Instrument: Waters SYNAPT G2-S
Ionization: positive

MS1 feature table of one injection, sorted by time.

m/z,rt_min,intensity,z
587.925,12.97,6.6e2,-
213.970,12.97,4.8e2,-
731.158,12.98,6.8e2,-
498.398,12.98,5.8e2,-
578.245,13.00,9.3e2,-
266.999,13.00,8.4e2,-
256.033,13.00,7.7e2,-
751.229,13.00,5.7e2,-
241.090,13.00,5.7e2,-
269.014,13.00,4.0e2,-
1010.716,13.02,6.2e2,-
715.186,13.02,5.3e2,-
400.182,13.02,5.0e2,-
493.419,13.02,4.7e2,-
286.989,13.03,8.4e2,-
727.447,13.03,8.0e2,2
456.183,13.03,7.6e2,-
967.474,13.03,6.7e2,-
208.976,13.03,6.1e2,-
195.123,13.03,6.0e2,-
196.993,13.03,5.9e2,-
732.322,13.03,4.9e2,-
870.300,13.03,4.0e2,-
716.332,13.05,9.1e2,-
258.280,13.05,8.6e2,-
151.097,13.05,8.6e2,-
927.451,13.05,6.9e2,-
522.433,13.05,6.7e2,-
691.221,13.05,6.6e2,1
440.372,13.05,5.4e2,-
333.064,13.05,4.2e2,-
447.184,13.07,8.5e2,-
611.352,13.07,7.2e2,-
891.410,13.07,6.6e2,-
751.241,13.07,5.6e2,-
553.100,13.07,5.5e2,-
643.329,13.07,5.0e2,-
259.012,13.07,4.5e2,-
598.215,13.07,4.3e2,-
280.264,13.07,4.0e2,-
543.397,13.09,9.3e2,-
194.012,13.09,5.9e2,-
535.216,13.09,5.7e2,-
187.149,13.09,5.0e2,-
762.384,13.09,4.9e2,-
869.303,13.09,4.9e2,-
402.156,13.09,4.1e2,-
229.195,13.10,8.2e2,-
173.132,13.10,6.8e2,-
373.110,13.10,6.7e2,-
521.384,13.10,6.7e2,-
159.117,13.10,6.6e2,-
238.985,13.10,6.2e2,-
163.149,13.10,5.7e2,-
194.977,13.10,5.5e2,-
255.979,13.10,4.4e2,-
210.009,13.12,9.1e2,-
441.319,13.12,8.1e2,-
661.457,13.12,8.0e2,-
946.283,13.12,7.1e2,-
645.271,13.12,7.0e2,-
501.374,13.12,5.3e2,-
294.010,13.12,5.2e2,-
197.027,13.12,5.0e2,-
1045.662,13.12,4.8e2,-
193.034,13.12,4.0e2,-
826.336,13.14,7.1e2,-
1113.669,13.14,5.9e2,-
499.370,13.15,5.4e2,-
1175.718,13.15,4.7e2,-
267.997,13.15,4.4e2,-
268.996,13.17,9.0e2,-
650.265,13.17,8.1e2,-
1000.675,13.17,6.8e2,-
313.037,13.17,6.4e2,-
491.154,13.17,6.2e2,-
543.223,13.17,6.0e2,-
908.243,13.17,5.9e2,-
850.363,13.17,5.0e2,-
731.163,13.20,8.8e2,-
493.111,13.20,7.9e2,-
254.016,13.20,7.8e2,-
299.077,13.20,7.7e2,-
271.027,13.20,7.3e2,-
341.155,13.20,7.1e2,-
330.994,13.20,6.5e2,-
149.009,13.20,6.3e2,-
719.306,13.20,6.1e2,-
297.096,13.20,5.7e2,-
770.196,13.20,5.6e2,-
715.183,13.20,4.9e2,-
1024.612,13.22,7.4e2,-
376.356,13.22,5.7e2,-
182.036,13.22,4.5e2,-
616.227,13.23,9.0e2,-
227.003,13.23,8.3e2,-
555.277,13.23,6.9e2,-
731.154,13.23,6.5e2,-
180.001,13.23,6.4e2,-
692.291,13.23,5.4e2,-
